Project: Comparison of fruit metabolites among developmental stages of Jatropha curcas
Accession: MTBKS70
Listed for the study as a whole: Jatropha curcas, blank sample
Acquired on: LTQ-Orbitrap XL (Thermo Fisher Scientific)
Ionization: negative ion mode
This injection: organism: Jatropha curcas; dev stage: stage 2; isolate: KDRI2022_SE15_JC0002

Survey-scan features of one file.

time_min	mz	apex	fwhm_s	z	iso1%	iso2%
4.95	702.882	2.6e5	17	1	60	-
4.95	617.397	2.4e5	19	1	49	-
4.95	644.894	2.3e5	17	2	75	-
4.95	658.891	2.1e5	16	-	-	-
4.95	557.909	2.1e5	17	-	-	-
4.95	671.889	2.0e5	17	-	-	-
4.95	957.840	1.7e5	16	2	109	-
4.95	758.875	1.7e5	17	2	72	-
4.95	786.370	1.6e5	14	-	-	-
4.95	132.981	1.6e5	26	-	-	-
4.95	659.891	1.6e5	17	2	79	-
4.95	715.881	1.5e5	19	2	105	-
4.95	658.392	1.4e5	11	-	-	-
4.95	276.960	1.4e5	21	-	-	-
4.95	987.833	1.4e5	12	-	-	-
4.95	543.911	1.4e5	21	-	-	-
4.95	530.913	1.3e5	17	-	-	-
4.95	806.533	1.2e5	9	3	87	-
4.95	1002.333	1.2e5	16	2	104	-
4.95	1035.160	1.2e5	9	-	-	-
4.95	1001.332	1.2e5	14	-	-	-
4.95	872.854	1.2e5	19	2	69	-
4.95	1026.828	1.2e5	12	-	-	-
4.95	845.193	1.1e5	14	-	-	-
4.95	996.833	1.1e5	9	1	66	-
4.95	761.371	1.1e5	14	2	119	-
4.95	1014.830	1.1e5	11	2	106	-
4.95	272.950	1.1e5	22	-	-	-
4.95	875.353	1.0e5	19	2	104	-
4.98	587.905	9.2e5	22	-	-	-
4.98	731.878	6.1e5	17	1	40	16
4.98	728.879	5.8e5	21	-	-	-
4.98	502.418	4.1e5	19	1	42	-
4.98	559.910	4.0e5	21	1	56	29
4.98	843.860	3.4e5	17	2	80	-
4.98	303.911	3.0e5	14	-	-	-
4.98	846.857	2.8e5	16	-	-	-
4.98	816.863	2.2e5	16	1	78	-
4.98	887.352	2.1e5	14	-	-	-
4.98	588.403	2.1e5	17	-	-	-
